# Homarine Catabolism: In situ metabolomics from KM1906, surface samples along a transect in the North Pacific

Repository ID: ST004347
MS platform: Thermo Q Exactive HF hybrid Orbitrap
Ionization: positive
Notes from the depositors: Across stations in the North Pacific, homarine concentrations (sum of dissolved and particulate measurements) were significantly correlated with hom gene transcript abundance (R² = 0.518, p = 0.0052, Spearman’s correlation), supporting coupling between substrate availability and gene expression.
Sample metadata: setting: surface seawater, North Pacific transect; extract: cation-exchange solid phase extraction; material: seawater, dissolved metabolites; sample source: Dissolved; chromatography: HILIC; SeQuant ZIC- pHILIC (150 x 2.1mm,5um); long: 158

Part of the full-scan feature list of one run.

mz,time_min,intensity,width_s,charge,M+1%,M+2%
302.882,18.69,1.7e4,15,-,-,-
401.887,18.71,3.3e4,64,-,-,-
274.937,18.71,2.0e4,119,-,-,-
312.041,18.71,1.7e4,15,-,-,-
139.988,18.72,2.9e4,64,-,-,-
130.958,18.72,1.8e4,59,-,-,-
422.869,18.74,4.0e4,213,-,-,-
356.881,18.74,3.4e4,169,-,-,-
142.939,18.74,2.9e4,82,-,-,-
206.140,18.74,1.5e4,11,-,-,-
140.107,18.75,1.9e4,14,-,-,-
174.113,18.75,1.6e4,15,-,-,-
140.082,18.77,1.5e4,47,-,-,-
502.881,18.78,2.5e4,14,-,-,-
390.965,18.78,1.6e4,75,-,-,-
124.042,18.83,3.2e4,21,-,-,-
333.056,18.83,2.0e4,79,-,-,-
186.149,18.83,1.9e4,36,-,-,-
87.067,18.83,1.8e4,25,-,-,-
124.097,18.83,1.8e4,46,-,-,-
198.149,18.83,1.7e4,46,-,-,-
218.985,18.85,1.7e4,52,-,-,-
236.898,18.85,1.6e4,89,-,-,-
97.051,18.85,1.5e4,7,-,-,-
234.077,18.88,6.9e4,200,-,-,-
193.002,18.88,2.5e4,110,-,-,-
321.914,18.88,2.1e4,84,-,-,-
353.935,18.88,1.8e4,11,-,-,-
234.116,18.88,1.8e4,21,-,-,-
209.154,18.88,1.5e4,28,-,-,-
316.189,18.88,1.5e4,24,-,-,-
171.960,18.88,1.5e4,43,-,-,-
178.986,18.89,2.7e4,81,-,-,-
344.893,18.91,2.1e4,111,-,-,-
382.877,18.92,4.0e4,92,-,-,-
111.081,18.94,1.6e4,44,-,-,-
275.928,18.95,2.5e4,62,-,-,-
479.863,18.95,1.9e4,77,-,-,-
102.014,18.95,1.7e4,48,-,-,-
375.903,18.95,1.6e4,33,-,-,-
178.123,18.95,1.6e4,27,-,-,-
210.930,18.95,1.5e4,13,-,-,-
134.064,18.99,1.9e4,141,-,-,-
230.175,18.99,1.8e4,34,-,-,-
216.160,19.00,2.1e4,21,-,-,-
376.938,19.00,1.7e4,21,-,-,-
159.149,19.00,1.6e4,21,-,-,-
151.097,19.02,1.7e4,17,-,-,-
104.107,19.02,1.7e4,31,-,-,-
178.036,19.02,1.6e4,6,-,-,-
395.920,19.03,2.2e4,71,-,-,-
338.870,19.03,1.6e4,87,-,-,-
164.971,19.05,1.7e4,20,-,-,-
447.347,19.06,1.8e4,20,-,-,-
89.060,19.08,1.7e4,47,-,-,-
111.040,19.09,1.7e4,7,-,-,-
197.009,19.09,1.5e4,22,-,-,-
103.087,19.11,1.6e4,31,-,-,-
232.115,19.14,1.7e4,14,-,-,-
212.165,19.14,1.6e4,19,-,-,-
115.076,19.17,1.6e4,13,-,-,-
399.891,19.20,3.6e4,133,-,-,-
482.837,19.20,2.0e4,59,-,-,-
227.249,19.20,1.8e4,76,-,-,-
334.961,19.20,1.8e4,20,-,-,-
462.147,19.20,1.8e4,65,-,-,-
86.097,19.20,1.7e4,22,-,-,-
265.177,19.20,1.7e4,8,-,-,-
176.962,19.20,1.5e4,24,-,-,-
188.128,19.23,1.9e4,96,-,-,-
440.876,19.23,1.8e4,9,-,-,-
170.154,19.23,1.6e4,26,-,-,-
100.040,19.23,1.6e4,109,-,-,-
292.908,19.23,1.5e4,13,-,-,-
174.001,19.25,1.6e4,28,-,-,-
101.080,19.25,1.6e4,62,-,-,-
174.131,19.25,1.5e4,34,-,-,-
298.910,19.27,1.5e4,25,-,-,-
352.937,19.28,1.5e4,7,-,-,-
125.096,19.30,1.9e4,53,-,-,-
172.116,19.30,1.8e4,19,-,-,-
323.910,19.30,1.5e4,6,-,-,-
216.160,19.31,1.5e4,12,-,-,-
94.046,19.33,1.5e4,13,-,-,-
469.939,19.34,2.5e4,11,-,-,-
156.138,19.39,1.7e4,117,-,-,-
124.042,19.41,3.1e4,25,-,-,-
173.081,19.41,1.7e4,19,-,-,-
87.067,19.41,1.5e4,26,-,-,-
120.056,19.42,4.1e4,14,-,-,-
152.128,19.42,2.3e4,105,-,-,-
213.078,19.42,2.2e4,37,-,-,-
536.166,19.44,2.3e4,14,-,-,-
86.097,19.44,1.9e4,19,-,-,-
109.077,19.44,1.6e4,28,-,-,-
144.081,19.44,1.5e4,23,-,-,-
85.052,19.45,3.6e4,20,-,-,-
279.903,19.47,2.0e4,175,-,-,-
198.950,19.47,1.9e4,100,-,-,-
103.087,19.47,1.7e4,18,-,-,-
148.112,19.47,1.7e4,88,-,-,-
136.076,19.47,1.6e4,35,-,-,-
84.045,19.47,1.5e4,29,-,-,-
128.107,19.48,1.9e4,80,-,-,-
186.197,19.48,1.7e4,16,-,-,-
159.022,19.50,2.6e4,11,-,-,-
108.045,19.50,1.9e4,15,-,-,-
210.197,19.50,1.8e4,33,-,-,-
240.142,19.50,1.7e4,38,-,-,-
104.107,19.50,1.6e4,23,-,-,-
135.067,19.51,2.0e4,90,-,-,-
97.051,19.51,2.0e4,18,-,-,-
73.040,19.51,1.6e4,42,-,-,-
127.087,19.51,1.5e4,25,-,-,-
380.859,19.53,2.1e4,11,-,-,-
421.874,19.53,1.5e4,18,-,-,-
122.007,19.55,6.8e4,206,-,-,-
333.056,19.55,2.0e4,44,-,-,-
413.052,19.55,1.7e4,106,-,-,-
232.115,19.55,1.7e4,10,-,-,-
186.149,19.55,1.5e4,27,-,-,-
453.903,19.56,1.7e4,114,-,-,-
502.881,19.56,1.6e4,33,-,-,-
77.039,19.58,5.6e4,151,-,-,-
169.086,19.58,1.5e4,13,-,-,-
105.070,19.58,1.5e4,6,-,-,-
110.061,19.59,2.0e4,22,-,-,-
98.061,19.59,1.7e4,55,-,-,-
180.940,19.59,1.7e4,20,-,-,-
188.942,19.59,1.6e4,21,-,-,-
314.886,19.61,1.5e4,14,-,-,-
334.961,19.61,1.5e4,8,-,-,-
128.144,19.62,2.0e4,57,-,-,-
195.975,19.62,1.7e4,31,-,-,-
106.066,19.62,1.6e4,21,-,-,-
143.011,19.62,1.5e4,7,-,-,-
430.899,19.64,1.9e4,7,-,-,-
299.943,19.64,1.6e4,37,-,-,-
216.160,19.64,1.5e4,22,-,-,-
188.128,19.65,1.7e4,46,-,-,-
174.113,19.65,1.5e4,27,-,-,-
140.959,19.67,4.8e4,149,-,-,-
457.879,19.67,1.9e4,130,-,-,-
140.144,19.67,1.8e4,11,-,-,-
340.268,19.67,1.7e4,37,-,-,-
99.075,19.67,1.7e4,33,-,-,-
166.050,19.67,1.6e4,17,-,-,-
109.102,19.69,2.8e4,215,-,-,-
424.264,19.69,1.8e4,23,-,-,-
124.041,19.70,2.9e4,14,-,-,-
151.112,19.72,2.4e4,56,-,-,-
258.916,19.72,1.6e4,62,-,-,-
102.014,19.72,1.5e4,31,-,-,-
416.374,19.72,1.5e4,8,-,-,-
213.278,19.73,2.0e4,14,-,-,-
454.878,19.73,2.0e4,54,-,-,-
482.837,19.73,1.7e4,12,-,-,-
167.107,19.75,2.6e4,25,-,-,-
467.119,19.75,1.6e4,17,-,-,-
125.091,19.75,1.6e4,74,-,-,-
72.045,19.75,1.6e4,45,-,-,-
304.900,19.76,2.3e4,87,-,-,-
378.875,19.76,1.9e4,34,-,-,-
207.018,19.76,1.9e4,33,-,-,-
171.960,19.76,1.5e4,41,-,-,-
492.324,19.78,2.1e4,61,-,-,-
198.149,19.78,2.0e4,14,-,-,-
335.978,19.78,1.9e4,68,-,-,-
151.097,19.78,1.8e4,40,-,-,-
316.189,19.78,1.6e4,157,-,-,-
280.984,19.79,2.6e4,15,-,-,-
334.090,19.79,1.8e4,56,-,-,-
309.041,19.79,1.7e4,35,-,-,-
304.937,19.81,2.0e4,209,-,-,-
115.076,19.81,1.6e4,74,-,-,-
143.107,19.82,1.6e4,61,-,-,-
249.185,19.84,2.0e4,23,-,-,-
125.108,19.86,1.5e4,29,-,-,-
103.087,19.86,1.5e4,18,-,-,-
184.889,19.86,1.5e4,7,-,-,-
128.093,19.89,1.8e4,38,-,-,-
280.911,19.89,1.7e4,10,-,-,-
82.014,19.90,2.0e4,37,-,-,-
115.051,19.90,1.6e4,13,-,-,-
124.097,19.92,1.8e4,121,-,-,-
469.939,19.92,1.5e4,16,-,-,-
212.165,19.92,1.5e4,31,-,-,-
159.065,19.93,1.8e4,82,-,-,-
232.114,19.93,1.7e4,10,-,-,-
171.102,19.95,1.7e4,53,-,-,-
378.875,19.95,1.5e4,30,-,-,-
159.149,19.96,1.5e4,21,-,-,-
89.060,19.96,1.5e4,12,-,-,-
84.045,19.98,1.6e4,25,-,-,-
352.922,20.00,2.4e4,147,-,-,-
356.990,20.00,1.8e4,42,-,-,-
447.347,20.00,1.6e4,39,-,-,-
165.068,20.01,1.6e4,12,-,-,-
294.973,20.03,1.6e4,40,-,-,-
289.249,20.03,1.6e4,31,-,-,-
